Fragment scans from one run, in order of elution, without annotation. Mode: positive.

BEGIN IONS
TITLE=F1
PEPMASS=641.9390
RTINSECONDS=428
641.9370 100
117.0955 11
175.1360 8
233.1785 8
447.3004 7
END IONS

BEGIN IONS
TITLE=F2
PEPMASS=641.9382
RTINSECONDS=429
641.9393 100
640.4350 20
117.0958 10
END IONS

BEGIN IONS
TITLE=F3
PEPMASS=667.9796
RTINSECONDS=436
117.0981 100
175.1351 93
233.1781 62
229.1610 32
371.2476 27
212.1075 23
621.3632 22
END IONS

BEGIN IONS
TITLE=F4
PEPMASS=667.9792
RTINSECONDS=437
117.0957 100
175.1362 44
233.1769 27
291.2151 23
229.1572 19
END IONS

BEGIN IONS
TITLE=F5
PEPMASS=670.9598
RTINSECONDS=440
670.9589 100
669.4498 26
175.1346 12
667.7896 10
117.0961 9
667.4589 8
END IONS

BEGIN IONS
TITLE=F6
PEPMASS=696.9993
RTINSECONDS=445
117.0956 100
175.1380 51
233.1780 25
291.2212 18
488.3283 15
679.4832 13
END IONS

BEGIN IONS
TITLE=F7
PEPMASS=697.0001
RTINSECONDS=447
117.0955 100
175.1363 49
233.1785 43
186.1274 22
291.2207 17
157.1265 15
313.1962 14
331.2129 13
546.3787 13
END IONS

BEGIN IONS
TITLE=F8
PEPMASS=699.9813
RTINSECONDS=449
699.9794 100
698.4738 20
175.1388 7
117.0957 6
447.2958 4
390.2660 3
233.1835 3
389.2493 3
END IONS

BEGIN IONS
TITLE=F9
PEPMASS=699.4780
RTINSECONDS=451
699.4782 100
117.0951 12
255.1590 5
313.2023 4
331.2106 4
END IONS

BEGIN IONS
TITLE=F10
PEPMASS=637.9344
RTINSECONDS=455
87.0485 100
283.2662 23
END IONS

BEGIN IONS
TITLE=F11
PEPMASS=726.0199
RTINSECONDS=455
117.0958 100
175.1368 65
291.2183 20
233.1781 19
186.1301 18
313.2021 16
331.2113 14
679.4720 13
157.1104 13
END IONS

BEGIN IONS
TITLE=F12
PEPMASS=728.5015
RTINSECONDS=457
728.4995 100
117.0965 10
175.1359 7
233.1771 4
186.1278 3
389.2582 2
118.0962 2
215.1490 2
176.1404 2
99.0867 1
157.1085 1
603.4120 1
END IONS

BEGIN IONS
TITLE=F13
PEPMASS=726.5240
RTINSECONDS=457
117.0965 100
175.1358 43
233.1789 29
313.2014 20
291.2179 15
447.2959 15
186.1266 13
371.2385 12
389.2505 10
115.0787 9
407.2977 8
603.4001 8
505.3349 7
END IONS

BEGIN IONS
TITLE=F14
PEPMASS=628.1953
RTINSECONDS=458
355.0720 100
223.0667 60
299.0638 51
285.0121 39
356.0733 38
225.0466 27
371.1029 23
359.0303 21
357.0692 19
224.0665 15
300.0641 14
281.0538 12
429.0907 10
286.0132 10
297.0847 10
372.1020 9
360.0307 8
301.0628 8
73.0538 8
149.0488 8
167.0587 7
267.0019 6
373.0920 6
341.0216 6
430.0906 5
287.0104 5
226.0474 5
358.0697 5
298.0851 4
91.0623 4
361.0288 4
207.0330 3
303.0232 3
END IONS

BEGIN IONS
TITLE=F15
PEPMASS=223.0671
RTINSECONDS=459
209.0145 100
207.0340 37
191.0047 28
210.0113 10
211.0184 9
189.0237 8
END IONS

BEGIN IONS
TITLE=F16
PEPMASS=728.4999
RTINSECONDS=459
728.4985 100
117.0971 10
175.1373 9
389.2498 5
157.1082 4
233.1765 3
371.2382 2
505.3355 2
118.0970 2
186.1273 2
176.1430 2
447.2892 2
215.1475 2
255.1578 2
679.4522 2
331.2081 2
END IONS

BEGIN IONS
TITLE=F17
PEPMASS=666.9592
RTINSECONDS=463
87.0487 100
117.0937 19
646.4224 18
475.2876 16
359.2064 15
440.2489 14
646.9222 13
203.1298 13
END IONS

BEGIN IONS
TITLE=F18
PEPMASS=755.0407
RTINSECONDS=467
117.0959 100
175.1361 68
233.1784 41
186.1283 25
291.2218 24
389.2563 17
157.1092 17
215.1476 15
344.1834 14
447.3015 12
588.2994 11
313.1978 11
244.1655 10
229.1560 10
349.2584 9
487.3224 9
563.3824 9
371.2452 8
751.5084 8
END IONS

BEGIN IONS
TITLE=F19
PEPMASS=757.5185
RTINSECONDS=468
757.5193 100
117.0953 12
175.1367 10
233.1817 3
176.1402 3
255.1578 2
389.2540 2
215.1497 2
291.2189 2
487.3225 2
447.2925 2
186.1277 2
115.0792 2
505.3434 2
588.3086 2
344.1881 2
101.1000 1
345.1833 1
313.2013 1
737.4923 1
621.4385 1
622.4201 1
371.2508 1
END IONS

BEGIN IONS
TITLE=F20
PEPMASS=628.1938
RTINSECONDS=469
355.0697 100
223.0657 53
285.0126 51
299.0643 46
356.0725 41
225.0461 34
359.0287 29
300.0636 28
371.1032 24
357.0683 22
625.0406 19
224.0669 17
429.0962 16
360.0328 16
73.0518 16
281.0530 15
373.0819 13
301.0679 12
167.0558 11
157.1279 11
286.0120 10
149.0503 9
372.1028 8
267.0058 7
361.0268 7
175.1422 7
226.0518 6
626.4236 6
297.0791 6
207.0347 5
END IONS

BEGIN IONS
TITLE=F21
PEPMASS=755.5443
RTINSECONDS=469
117.0955 100
175.1361 97
233.1775 47
186.1278 27
344.1845 24
176.1414 19
447.2973 17
505.3346 17
157.1283 16
291.2177 15
234.1803 15
563.3788 13
313.1980 12
487.3138 12
115.0770 11
255.1568 11
159.1430 10
70.0709 10
244.1739 9
389.2454 9
737.5175 9
END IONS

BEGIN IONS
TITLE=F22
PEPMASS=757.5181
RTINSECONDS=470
757.5213 100
117.0952 13
175.1364 6
186.1261 4
233.1748 3
447.2915 3
344.1917 2
389.2496 2
291.2157 2
429.2812 2
313.1957 2
737.5081 2
115.0796 2
545.3678 2
217.1381 2
679.4558 1
234.1806 1
563.3715 1
621.4295 1
END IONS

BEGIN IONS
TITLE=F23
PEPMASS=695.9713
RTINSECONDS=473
87.0500 100
675.4557 31
203.1346 28
417.2478 23
175.1334 20
693.4692 19
END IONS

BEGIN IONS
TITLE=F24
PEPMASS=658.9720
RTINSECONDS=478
157.1269 100
245.1152 45
END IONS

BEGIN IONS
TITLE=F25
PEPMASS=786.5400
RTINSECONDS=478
786.5426 100
175.1373 9
117.0954 8
233.1792 5
186.1293 3
115.0808 3
291.2205 3
118.0982 3
429.2849 2
244.1709 2
389.2495 2
487.3409 1
255.1583 1
603.4192 1
313.2036 1
99.0856 1
END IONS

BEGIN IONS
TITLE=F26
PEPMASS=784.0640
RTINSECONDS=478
117.0954 100
175.1378 82
186.1277 52
233.1782 45
291.2144 20
115.0803 13
255.1597 12
99.0859 11
487.3207 10
371.2396 10
429.2894 10
331.2121 10
176.1426 10
545.3747 9
505.3310 9
END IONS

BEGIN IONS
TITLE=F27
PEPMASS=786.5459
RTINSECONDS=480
786.5417 100
117.0954 9
175.1370 7
186.1266 4
233.1769 3
313.2027 2
115.0809 2
389.2574 2
157.1083 2
81.0377 2
157.1252 2
291.2177 2
621.4236 1
99.0850 1
255.1552 1
429.2831 1
215.1512 1
447.3013 1
603.4082 1
331.2044 1
END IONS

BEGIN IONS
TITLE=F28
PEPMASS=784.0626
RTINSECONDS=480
175.1378 100
117.0968 66
233.1787 58
186.1290 39
313.2087 24
115.0815 21
679.4621 21
389.2537 20
176.1412 19
738.5021 16
99.0869 14
END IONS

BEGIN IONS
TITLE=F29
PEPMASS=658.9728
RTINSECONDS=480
157.1255 100
136.0654 68
END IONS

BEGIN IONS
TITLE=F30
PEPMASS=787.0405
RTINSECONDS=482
787.0438 100
785.5284 20
117.0969 10
233.1737 6
186.1273 4
679.4540 3
175.1378 3
291.2155 3
785.4503 3
737.4997 3
447.2958 3
331.2104 3
99.0860 2
389.2572 2
115.0782 2
505.3566 2
371.2384 2
END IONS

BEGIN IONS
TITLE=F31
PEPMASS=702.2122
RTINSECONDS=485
355.0718 100
299.0638 55
223.0669 48
359.0295 40
356.0721 35
285.0126 32
371.1020 26
225.0459 22
429.0895 21
357.0696 18
360.0302 13
300.0641 13
281.0529 13
372.1031 12
297.0859 12
341.0204 10
224.0661 10
149.0494 10
361.0292 9
430.0905 9
301.0613 8
445.1210 7
167.0593 7
267.0013 7
286.0143 7
73.0531 6
431.0879 6
373.0926 6
91.0624 5
287.0094 4
298.0867 4
358.0706 4
226.0478 4
239.0985 4
342.0206 3
282.0558 3
END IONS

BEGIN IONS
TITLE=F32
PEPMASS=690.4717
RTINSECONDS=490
690.4750 100
687.4674 15
687.1380 12
686.7990 11
157.1248 10
687.8019 5
215.1693 4
115.0806 4
688.1459 4
87.0485 4
END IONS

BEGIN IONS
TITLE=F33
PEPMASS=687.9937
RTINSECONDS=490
157.1280 100
680.4746 41
355.0695 40
686.4468 34
END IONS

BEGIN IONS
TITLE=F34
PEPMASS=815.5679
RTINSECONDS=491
815.5621 100
117.0957 13
175.1358 7
233.1787 7
186.1285 4
215.1457 3
87.0515 2
313.1935 2
487.3239 2
291.2191 2
429.2838 2
331.2169 2
END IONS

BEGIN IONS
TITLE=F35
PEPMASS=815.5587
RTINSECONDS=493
815.5637 100
117.0949 12
175.1368 7
186.1281 6
215.1474 5
233.1770 4
389.2495 3
291.2212 2
545.3727 2
255.1592 2
603.4099 2
157.1035 2
81.0378 2
505.3403 2
END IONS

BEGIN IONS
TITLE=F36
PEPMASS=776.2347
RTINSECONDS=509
355.0713 100
299.0635 41
359.0295 39
356.0735 31
223.0665 31
371.1035 29
285.0118 24
357.0710 22
429.0918 19
372.1035 13
281.0546 13
300.0652 13
225.0474 12
360.0295 11
430.0944 10
341.0207 10
297.0866 9
149.0496 8
361.0294 8
373.0943 7
301.0630 7
224.0690 7
445.1225 6
167.0592 6
286.0132 6
358.0747 5
73.0533 5
431.0877 5
503.1136 4
446.1243 4
239.0997 4
415.0362 3
342.0208 3
298.0863 3
267.0022 3
END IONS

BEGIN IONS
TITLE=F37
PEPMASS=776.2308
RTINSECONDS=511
355.0717 100
299.0639 44
223.0676 40
359.0301 35
356.0728 31
371.1033 30
357.0695 21
429.0898 19
285.0128 19
281.0540 14
300.0647 12
372.1034 11
225.0453 11
360.0311 11
167.0599 10
341.0196 9
297.0844 9
445.1189 9
149.0487 8
373.0926 8
430.0919 8
301.0634 7
361.0258 7
431.0858 7
224.0687 6
267.0018 5
73.0522 5
415.0400 5
286.0125 5
358.0694 4
446.1188 3
239.0994 3
342.0174 3
374.0966 3
298.0865 3
282.0557 3
END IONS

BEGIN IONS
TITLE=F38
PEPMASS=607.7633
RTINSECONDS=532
605.4181 100
371.2374 67
117.0954 59
389.2509 52
604.4225 49
END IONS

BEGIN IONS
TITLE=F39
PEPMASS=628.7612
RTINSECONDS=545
628.7628 100
117.0965 11
175.1364 8
313.2017 5
371.2469 5
299.0592 5
355.0651 5
223.0676 4
233.1795 4
429.2883 4
END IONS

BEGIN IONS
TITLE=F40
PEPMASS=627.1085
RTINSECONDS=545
624.0365 100
355.0712 29
625.0359 20
117.0938 19
81.0367 14
175.1351 14
233.1788 14
503.3178 14
223.0671 13
625.3343 13
291.2233 13
389.2601 13
END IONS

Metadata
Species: Staphylococcus aureus
Instrument: maXis
Preparation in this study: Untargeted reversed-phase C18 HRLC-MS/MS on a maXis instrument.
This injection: method: RP-C18 untargeted LC-MS/MS, maXis; medium: RPMI
Dataset: UCSD U01 iARM Set01 COM01 RPMI Metabolomics Untargeted RP-C18
Repository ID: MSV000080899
